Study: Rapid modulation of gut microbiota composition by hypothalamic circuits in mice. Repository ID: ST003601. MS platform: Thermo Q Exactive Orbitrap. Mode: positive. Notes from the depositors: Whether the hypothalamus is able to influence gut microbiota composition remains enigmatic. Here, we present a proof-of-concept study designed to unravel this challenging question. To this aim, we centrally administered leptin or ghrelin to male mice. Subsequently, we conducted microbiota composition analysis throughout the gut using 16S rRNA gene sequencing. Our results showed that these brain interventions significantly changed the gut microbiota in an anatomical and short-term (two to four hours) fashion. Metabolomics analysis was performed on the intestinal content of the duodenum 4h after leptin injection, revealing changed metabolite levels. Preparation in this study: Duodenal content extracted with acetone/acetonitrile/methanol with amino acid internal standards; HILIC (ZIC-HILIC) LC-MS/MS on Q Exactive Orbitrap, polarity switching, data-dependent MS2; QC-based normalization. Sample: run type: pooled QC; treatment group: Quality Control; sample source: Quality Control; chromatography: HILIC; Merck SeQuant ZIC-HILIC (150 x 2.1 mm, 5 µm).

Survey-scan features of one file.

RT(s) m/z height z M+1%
330 170.1175 4.4e5 - -
330 240.1955 3.3e5 - -
330 83.0811 2.0e5 - -
330 224.1279 1.5e5 - -
330 92.0026 7.8e4 - -
330 384.2737 7.3e4 - -
330 229.1544 7.2e4 - -
330 128.1433 6.2e4 - -
330 125.1073 4.8e4 - -
330 226.1798 3.9e4 - -
330 538.2804 3.7e4 - -
330 202.1800 3.5e4 - -
330 212.1644 2.8e4 - -
333 498.2881 6.8e5 1 27
333 356.2791 3.5e5 1 19
333 358.2947 3.3e5 1 24
333 154.1226 2.8e5 - -
333 366.2636 2.0e5 1 27
333 444.3319 1.7e5 - -
333 533.3582 1.4e5 - -
333 159.1239 1.3e5 - -
333 204.1131 1.1e5 - -
333 533.3792 6.8e4 - -
333 216.1958 4.8e4 - -
333 188.1280 4.3e4 - -
333 354.2638 3.7e4 - -
333 210.1488 3.4e4 - -
333 550.3514 3.3e4 - -
333 148.0365 2.5e4 - -
333 211.1077 2.4e4 - -
337 245.1857 4.0e5 - -
337 162.1025 2.8e5 - -
337 114.0913 2.2e5 - -
337 442.3161 9.3e4 - -
337 472.2766 4.1e4 - -
337 402.2119 3.5e4 - -
337 135.0917 2.3e4 - -
340 480.2773 9.3e5 1 31
340 342.2635 6.5e5 1 20
340 498.3242 4.5e5 1 33
340 87.0440 1.5e5 - -
340 462.2664 1.2e5 1 30
340 133.3296 6.8e4 - -
340 95.0633 5.2e4 - -
340 158.1539 5.1e4 - -
340 123.0916 5.0e4 - -
340 537.3278 4.9e4 - -
340 357.2128 4.8e4 - -
340 126.0206 2.7e4 - -
340 126.0913 2.5e4 - -
343 533.2832 9.8e4 - -
343 158.1175 8.2e4 - -
343 228.1593 7.7e4 - -
343 139.1117 7.7e4 - -
346 277.1579 4.3e4 - -
349 132.1019 1.3e6 - -
349 492.1860 3.1e5 - -
349 519.3097 2.8e5 - -
349 593.3333 1.7e5 - -
349 410.1043 1.7e5 - -
349 190.0498 1.6e5 - -
349 382.2583 9.9e4 - -
349 438.3209 9.8e4 - -
349 145.0972 6.5e4 - -
349 130.1226 4.7e4 - -
349 842.6245 3.9e4 - -
353 190.0974 1.9e5 - -
353 414.2845 1.2e5 1 25
353 264.1592 1.2e5 - -
353 330.2633 4.5e4 - -
353 206.1176 2.7e4 - -
353 167.0927 2.4e4 - -
356 496.2721 4.7e5 1 25
356 548.3359 3.7e5 1 25
356 478.2621 8.3e4 - -
356 661.3170 6.6e4 - -
356 416.3005 5.5e4 - -
356 133.0763 3.3e4 - -
359 130.0862 1.3e6 - -
359 130.1590 1.1e6 - -
359 81.0464 2.6e5 - -
359 119.1382 7.2e4 - -
359 328.2479 5.4e4 - -
359 771.3790 3.9e4 - -
359 344.2542 3.5e4 - -
359 110.5218 2.8e4 - -
362 316.2479 1.2e6 1 19
362 156.1383 6.4e5 - -
362 529.2941 6.1e5 1 29
362 84.0574 6.1e5 - -
362 88.1115 3.4e5 - -
362 408.3106 3.2e5 1 26
362 174.1488 3.0e5 1 10
362 300.2893 2.8e5 - -
362 654.3812 2.3e5 1 38
362 206.0481 1.9e5 - -
362 83.0393 1.5e5 - -
362 231.1701 1.3e5 - -
362 340.2478 1.0e5 - -
362 512.2674 8.2e4 - -
362 182.0812 7.3e4 - -
362 176.1281 5.6e4 - -
362 69.0448 4.9e4 - -
362 210.0551 3.8e4 - -
362 439.3237 3.3e4 - -
362 192.0688 2.7e4 - -
362 436.3055 2.3e4 - -
366 118.0862 1.3e6 - -
366 104.0705 5.5e5 - -
366 79.0291 4.5e5 - -
366 412.3054 3.3e5 - -
366 88.0757 2.7e5 - -
366 182.9851 2.3e5 - -
366 83.0799 1.7e5 - -
366 114.1277 1.6e5 - -
366 141.1134 1.3e5 - -
366 194.1176 8.8e4 - -
366 329.1816 8.1e4 - -
366 414.3215 5.9e4 - -
366 130.0611 5.9e4 - -
366 96.0443 5.8e4 - -
366 168.1230 5.1e4 - -
366 690.5069 4.3e4 1 49
366 326.2322 3.7e4 - -
366 176.1134 3.6e4 - -
366 224.0115 3.6e4 - -
366 181.0971 3.3e4 - -
366 141.0658 3.1e4 - -
366 302.3051 3.0e4 - -
366 186.1489 2.8e4 - -
366 719.5396 2.7e4 - -
366 72.0444 2.6e4 - -
366 126.0913 2.4e4 - -
366 166.0654 2.4e4 - -
366 189.1232 2.4e4 - -
369 386.2896 1.3e6 1 23
369 72.0808 5.3e5 - -
369 410.2898 2.7e5 - -
369 302.2323 2.6e5 - -
369 130.1087 1.8e5 - -
369 170.1175 1.8e5 - -
369 66.0340 1.7e5 - -
369 124.0869 1.4e5 - -
369 300.2166 1.3e5 - -
369 150.0583 1.2e5 - -
369 205.0818 1.2e5 - -
369 444.3680 1.0e5 - -
369 103.9552 1.0e5 - -
369 547.3045 8.2e4 - -
369 663.3331 7.0e4 - -
369 441.3398 6.8e4 - -
369 110.0600 6.0e4 - -
369 188.1645 3.8e4 - -
369 202.1436 3.7e4 - -
369 316.2229 3.4e4 - -
369 122.0270 3.1e4 - -
369 158.0811 2.5e4 - -
369 227.1754 2.4e4 - -
372 116.1070 3.9e5 - -
372 450.2848 1.9e5 1 28
372 312.2166 1.9e5 - -
372 88.0899 1.2e5 - -
372 81.0473 1.1e5 - -
372 88.1343 1.1e5 - -
372 574.3128 1.0e5 - -
372 550.3511 8.7e4 - -
372 538.2797 4.4e4 - -
372 197.1283 2.8e4 - -
375 384.2740 9.4e5 1 26
375 761.3023 3.3e5 1 42
375 71.0856 2.2e5 - -
375 112.1120 1.1e5 - -
375 233.1283 7.9e4 - -
375 100.0393 6.5e4 - -
375 145.1083 4.7e4 - -
375 242.1497 3.8e4 - -
375 105.0448 3.5e4 - -
375 166.0975 3.4e4 - -
375 144.1746 3.4e4 - -
375 178.1226 3.0e4 - -
379 328.3206 1.3e6 1 20
379 246.1082 9.6e4 - -
379 62.0432 2.9e4 - -
379 137.0651 2.4e4 - -
379 533.6604 2.4e4 - -
382 102.0913 1.1e6 - -
382 358.2584 6.8e5 - -
382 454.3160 5.4e5 1 30
382 230.1749 4.5e5 - -
382 83.0403 3.2e5 - -
382 67.0418 3.0e5 - -
382 286.2009 2.9e5 - -
382 476.3016 1.8e5 - -
382 172.1331 1.4e5 - -
382 310.3101 6.4e4 - -
382 159.1240 3.2e4 - -
382 227.1389 3.1e4 - -
382 112.0757 2.3e4 - -
385 166.0723 6.1e5 - -
385 158.1539 5.9e5 1 12
